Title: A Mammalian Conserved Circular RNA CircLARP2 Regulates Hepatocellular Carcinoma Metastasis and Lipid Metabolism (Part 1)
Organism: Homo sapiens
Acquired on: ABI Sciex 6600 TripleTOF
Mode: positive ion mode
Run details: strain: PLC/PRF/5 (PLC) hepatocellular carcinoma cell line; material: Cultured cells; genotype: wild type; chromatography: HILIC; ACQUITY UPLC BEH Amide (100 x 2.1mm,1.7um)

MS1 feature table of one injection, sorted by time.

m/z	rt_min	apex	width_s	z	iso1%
399.2647	1.86	2.3e6	6	-	-
580.2905	1.86	2.2e6	11	1	42
478.3284	1.86	2.1e6	7	-	-
602.2723	1.86	2.0e6	6	-	-
544.3605	1.86	1.9e6	8	-	-
343.3310	1.86	1.9e6	8	-	-
466.3858	1.86	1.7e6	10	-	-
300.3252	1.86	1.6e6	7	-	-
459.2472	1.88	2.6e6	8	-	-
303.3077	1.88	2.0e6	9	-	-
534.2943	1.90	2.3e6	7	-	-
401.3806	1.91	1.5e7	8	-	-
286.3095	1.91	1.3e7	7	1	23
284.2939	1.91	2.8e6	9	-	-
422.3590	1.91	2.5e6	8	1	40
572.3694	1.91	2.4e6	6	-	-
372.2884	1.91	2.1e6	6	-	-
338.3408	1.92	2.7e6	10	1	27
313.2727	1.92	2.0e6	19	-	-
746.5603	1.92	1.7e6	8	1	70
550.3489	1.94	1.4e7	8	1	31
279.1582	1.94	5.2e6	9	1	16
702.5342	1.94	2.2e6	10	1	57
339.2885	1.95	3.6e6	15	-	-
606.3062	1.95	3.3e6	12	-	-
550.4450	1.95	2.1e6	8	-	-
454.2916	1.97	5.5e6	9	-	-
485.2635	1.97	3.2e6	8	1	31
270.3146	1.97	2.7e6	8	-	-
628.2882	1.97	2.5e6	7	1	30
914.5438	1.97	2.1e6	14	1	39
612.3236	1.97	2.0e6	12	1	56
836.5344	1.97	1.8e6	9	-	-
560.3098	1.98	4.2e6	8	-	-
504.3432	1.98	2.8e6	9	-	-
346.3306	2.00	4.9e6	8	1	19
443.2183	2.00	2.4e6	7	1	39
476.2735	2.00	1.6e6	7	-	-
427.2443	2.01	1.0e7	8	1	27
336.3251	2.01	6.5e6	8	1	26
422.2886	2.01	4.3e6	8	1	28
658.5080	2.01	3.6e6	9	1	44
411.3570	2.01	2.4e6	6	-	-
478.3513	2.01	2.4e6	7	-	-
256.2991	2.01	2.2e6	7	-	-
506.3832	2.01	2.0e6	5	1	36
529.5286	2.01	1.7e6	10	-	-
319.2987	2.01	1.6e6	7	-	-
376.3175	2.02	4.8e6	8	1	27
434.3383	2.02	3.8e6	12	1	33
312.3252	2.02	3.3e6	15	-	-
354.1988	2.02	3.0e6	7	1	26
399.3934	2.02	2.1e6	9	-	-
598.3850	2.02	1.6e6	8	1	36
242.2834	2.02	1.6e6	7	-	-
614.4821	2.04	4.3e6	9	1	37
414.3566	2.04	2.7e6	12	1	26
367.2834	2.04	1.8e6	9	-	-
480.3077	2.06	1.6e7	9	1	25
352.3200	2.06	3.7e6	10	1	26
508.3020	2.06	2.4e6	8	1	36
374.3019	2.06	2.2e6	10	-	-
363.0973	2.06	1.9e6	7	1	28
502.2896	2.07	4.0e6	9	1	29
510.3544	2.07	3.9e6	16	-	-
524.2711	2.07	2.4e6	9	1	33
360.3615	2.09	1.3e7	9	1	28
570.4562	2.09	4.0e6	10	1	36
666.4324	2.10	2.9e6	10	1	37
502.3262	2.10	2.8e6	9	1	20
372.3463	2.10	1.8e6	11	1	23
548.3700	2.12	1.9e6	14	1	34
408.2930	2.12	1.9e6	10	1	28
498.2015	2.12	1.7e6	8	1	31
529.3560	2.14	1.2e7	10	1	23
389.2676	2.15	8.8e6	12	1	26
526.4301	2.15	4.1e6	10	1	34
328.3203	2.17	2.2e6	8	1	18
398.2615	2.21	2.9e6	8	1	28
506.3596	2.22	1.1e7	9	1	31
302.2447	2.22	9.6e6	7	1	21
482.3601	2.22	7.2e6	8	1	28
482.4040	2.22	3.7e6	8	1	26
502.3730	2.22	1.6e6	9	1	40
438.2970	2.24	1.8e7	8	1	24
263.2364	2.24	8.2e6	6	1	19
364.2150	2.24	6.7e6	8	1	21
245.2259	2.24	3.1e6	6	1	18
559.5186	2.24	2.7e6	5	1	36
482.2610	2.24	2.4e6	9	1	23
460.2791	2.25	3.4e6	9	1	21
508.3758	2.30	4.7e6	10	1	31
464.3129	2.37	5.1e6	9	1	27
430.2336	2.41	3.8e6	8	1	25
650.4378	2.41	3.8e6	13	1	40
211.1225	2.41	1.8e6	7	1	15
309.3256	2.42	5.1e6	10	1	23
446.4196	2.42	3.9e6	8	1	32
534.4507	2.42	3.8e6	7	1	36
226.1459	2.42	3.7e6	10	1	17
428.2180	2.42	3.1e6	8	-	-
429.2255	2.42	2.8e6	8	-	-
354.3359	2.50	3.1e6	11	1	24
288.9213	2.50	2.5e6	53	-	-
338.3410	2.50	1.8e6	15	1	24
402.3932	2.51	2.0e7	10	1	27
424.3751	2.51	1.8e6	10	1	24
584.4720	2.53	1.7e6	11	1	38
676.4534	2.53	1.6e6	15	1	38
512.3362	2.55	2.2e6	11	1	32
435.3936	2.55	2.2e6	8	1	34
319.1897	2.55	2.2e6	11	1	18
540.4459	2.55	1.7e6	10	1	35
387.2666	2.60	8.0e6	11	1	23
415.0416	2.60	7.9e6	9	1	17
737.4542	2.60	3.3e6	11	1	48
428.3725	2.64	4.8e6	10	1	27
330.2454	2.64	3.2e6	11	1	24
427.3021	2.67	4.5e6	7	1	22
546.3520	2.69	3.9e6	9	1	28
326.3047	2.73	2.0e6	10	1	26
376.3178	2.74	8.4e6	6	1	23
489.2602	2.74	3.6e6	9	1	32
381.2416	2.74	2.8e6	10	1	24
314.3409	2.74	2.8e6	9	1	20
413.2821	2.74	2.4e6	9	1	23
336.3254	2.74	1.7e6	12	1	24
550.3857	2.76	6.1e6	11	1	33
297.2894	2.76	3.2e6	7	1	18
511.5188	2.78	1.7e6	5	1	37
504.3049	2.81	2.0e6	10	1	30
298.3462	2.83	2.0e6	10	1	27
482.3231	2.90	1.0e7	11	1	24
284.3304	2.90	2.2e6	8	1	16
341.3043	2.90	1.7e6	11	1	26
918.7441	2.92	1.8e6	7	1	67
434.2178	2.92	1.7e6	11	1	26
647.5016	2.93	1.8e7	7	1	43
366.2306	2.93	1.5e7	9	1	20
407.2569	2.93	1.5e7	8	1	26
265.2518	2.93	1.3e7	8	1	21
582.5229	2.93	9.0e6	5	2	73
247.2413	2.93	6.8e6	8	1	19
426.2877	2.93	5.5e6	9	1	26
441.8874	2.93	3.9e6	6	2	61
723.1582	2.93	2.9e6	6	2	82
361.2515	2.93	2.5e6	7	1	23
226.2158	2.93	2.1e6	8	1	20
212.2003	2.93	1.8e6	8	-	-
240.2315	2.93	1.7e6	8	1	21
631.5241	2.93	1.7e6	8	-	-
270.3147	2.95	5.3e6	8	1	22
637.4729	2.95	3.2e6	7	1	40
928.7727	2.95	2.8e6	7	1	66
660.4024	2.95	1.8e6	7	1	50
379.2242	2.95	1.8e6	7	-	-
321.7652	2.95	1.7e6	5	2	42
425.2297	2.95	1.6e6	6	1	26
585.5312	2.97	3.0e6	7	1	35
388.3927	3.02	2.6e7	10	1	30
353.2654	3.02	5.5e6	10	1	19
696.5065	3.02	3.1e6	6	1	40
397.2915	3.03	1.2e7	7	1	21
508.3752	3.05	1.2e7	10	1	31
415.2356	3.05	2.4e6	8	1	22
408.3075	3.07	6.6e6	8	1	24
250.1772	3.07	4.0e6	9	1	16
266.1721	3.07	2.2e6	8	1	15
362.3020	3.07	1.6e6	8	1	26
424.2813	3.08	2.3e6	9	1	21
431.3834	3.10	1.5e7	7	1	27
228.1953	3.10	6.7e6	10	1	14
226.1796	3.10	2.9e6	8	1	15
209.1532	3.10	1.8e6	8	1	14
510.3917	3.23	1.8e6	11	1	25
411.3075	3.28	2.4e6	11	1	25
466.3287	3.32	6.1e6	10	1	27
431.3836	3.39	9.5e6	10	1	26
250.1773	3.39	1.8e6	9	1	16
408.3078	3.39	1.7e6	10	1	24
228.1954	3.41	4.2e6	10	1	15
244.1904	3.41	1.8e6	9	1	12
398.4351	3.66	1.6e6	11	1	27
328.3205	3.78	1.6e6	9	1	23
552.4016	3.98	1.6e6	11	1	33
306.2761	4.14	1.6e6	7	1	18
284.2941	4.16	1.2e7	9	1	19
310.3097	4.29	4.2e6	10	1	19
332.2916	4.29	2.7e6	7	1	19
443.2670	4.51	2.6e6	10	1	29
511.2548	4.51	1.6e6	10	1	26
558.4355	4.53	1.3e7	10	1	43
381.2965	4.53	9.1e6	9	1	24
425.3225	4.55	6.0e6	7	1	26
358.3069	4.60	1.7e6	7	1	21
485.5028	4.62	3.5e6	11	1	32
536.4063	4.62	1.9e6	13	1	32
336.3250	4.64	2.1e6	9	-	-
423.3355	4.64	1.7e6	9	1	32
288.9213	4.65	3.9e6	190	-	-
